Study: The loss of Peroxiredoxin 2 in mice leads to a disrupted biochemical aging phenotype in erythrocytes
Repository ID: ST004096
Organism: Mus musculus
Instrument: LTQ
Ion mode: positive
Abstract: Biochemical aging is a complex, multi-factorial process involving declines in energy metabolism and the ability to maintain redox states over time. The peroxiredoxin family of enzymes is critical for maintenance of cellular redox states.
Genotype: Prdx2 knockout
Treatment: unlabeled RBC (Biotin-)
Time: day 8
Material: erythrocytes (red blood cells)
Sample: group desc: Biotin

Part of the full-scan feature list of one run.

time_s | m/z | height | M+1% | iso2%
368 | 637.5 | 4.3e4 | 39 | -
368 | 817.4 | 2.7e4 | - | -
368 | 346.2 | 2.0e4 | - | -
368 | 274.1 | 1.8e4 | - | -
368 | 429.2 | 1.8e4 | - | -
368 | 710.4 | 1.7e4 | - | -
368 | 286.2 | 1.5e4 | - | -
368 | 499.3 | 1.5e4 | - | -
368 | 731.1 | 1.3e4 | - | -
368 | 820.1 | 1.3e4 | - | -
368 | 778.3 | 1.3e4 | - | -
368 | 436.5 | 1.2e4 | - | -
368 | 754.7 | 9.8e3 | - | -
369 | 526.2 | 4.2e4 | - | -
369 | 838.4 | 1.9e4 | - | -
369 | 840.9 | 1.8e4 | - | -
369 | 244.1 | 1.6e4 | - | -
369 | 900.7 | 1.4e4 | 87 | -
369 | 333.7 | 1.4e4 | - | -
369 | 463.2 | 1.0e4 | - | -
369 | 119.0 | 8.9e3 | - | -
369 | 488.3 | 8.4e3 | - | -
369 | 352.4 | 8.2e3 | - | -
369 | 615.7 | 5.9e4 | 28 | -
369 | 484.1 | 5.0e4 | - | -
369 | 749.7 | 2.2e4 | - | -
369 | 423.8 | 1.8e4 | - | -
369 | 860.3 | 1.6e4 | - | -
369 | 620.3 | 1.0e4 | - | -
369 | 807.4 | 5.3e4 | - | -
369 | 414.3 | 2.0e4 | - | -
369 | 841.9 | 1.8e4 | - | -
369 | 316.2 | 1.8e4 | - | -
369 | 607.4 | 1.8e4 | - | -
369 | 361.4 | 1.7e4 | - | -
369 | 878.4 | 1.4e4 | - | -
369 | 885.0 | 1.1e4 | - | -
369 | 430.6 | 1.1e4 | - | -
369 | 627.1 | 9.7e3 | - | -
369 | 564.3 | 8.7e3 | - | -
370 | 593.6 | 5.8e4 | 28 | -
370 | 312.3 | 5.4e4 | - | -
370 | 772.3 | 2.9e4 | - | -
370 | 404.4 | 2.1e4 | - | -
370 | 424.3 | 1.7e4 | - | -
370 | 825.4 | 1.4e4 | - | -
370 | 568.5 | 1.3e4 | - | -
370 | 264.0 | 1.2e4 | - | -
370 | 656.5 | 8.3e3 | - | -
370 | 350.3 | 8.3e3 | - | -
370 | 146.3 | 8.1e3 | - | -
370 | 571.5 | 4.0e4 | - | -
370 | 436.0 | 3.0e4 | - | -
370 | 414.0 | 2.8e4 | - | -
370 | 405.3 | 2.0e4 | - | -
370 | 573.9 | 1.8e4 | - | -
370 | 657.9 | 1.6e4 | - | -
370 | 554.0 | 1.5e4 | - | -
370 | 675.2 | 1.2e4 | - | -
370 | 450.4 | 1.0e4 | - | -
370 | 277.2 | 1.0e4 | - | -
370 | 754.4 | 1.0e4 | - | -
370 | 585.5 | 9.9e3 | - | -
370 | 132.2 | 9.3e3 | - | -
371 | 700.5 | 2.0e4 | - | -
371 | 472.3 | 1.2e4 | - | -
371 | 458.3 | 1.1e4 | - | -
371 | 549.5 | 4.1e4 | 43 | -
371 | 882.4 | 1.8e4 | - | -
371 | 505.1 | 1.7e4 | - | -
371 | 847.5 | 1.5e4 | - | -
371 | 583.7 | 1.2e4 | - | -
371 | 532.2 | 1.0e4 | - | -
371 | 892.4 | 4.3e4 | 57 | -
371 | 527.3 | 3.4e4 | - | -
371 | 749.5 | 3.4e4 | - | -
371 | 849.6 | 2.8e4 | - | -
371 | 725.3 | 2.8e4 | - | -
371 | 406.4 | 2.3e4 | - | -
371 | 881.5 | 2.0e4 | - | -
371 | 184.0 | 1.9e4 | - | -
371 | 386.4 | 1.9e4 | - | -
371 | 572.6 | 1.7e4 | - | -
371 | 341.4 | 1.6e4 | - | -
371 | 839.2 | 1.5e4 | - | -
371 | 795.5 | 1.5e4 | - | -
371 | 511.8 | 1.4e4 | - | -
371 | 800.6 | 1.3e4 | - | -
371 | 501.3 | 1.2e4 | - | -
371 | 364.3 | 9.3e3 | - | -
372 | 407.4 | 5.5e4 | - | -
372 | 304.0 | 4.8e4 | - | -
372 | 803.8 | 4.4e4 | - | -
372 | 894.3 | 3.8e4 | 58 | -
372 | 528.2 | 3.6e4 | 47 | -
372 | 189.0 | 3.1e4 | - | -
372 | 843.4 | 3.1e4 | - | -
372 | 218.9 | 3.0e4 | - | -
372 | 489.4 | 2.0e4 | - | -
372 | 276.0 | 1.9e4 | - | -
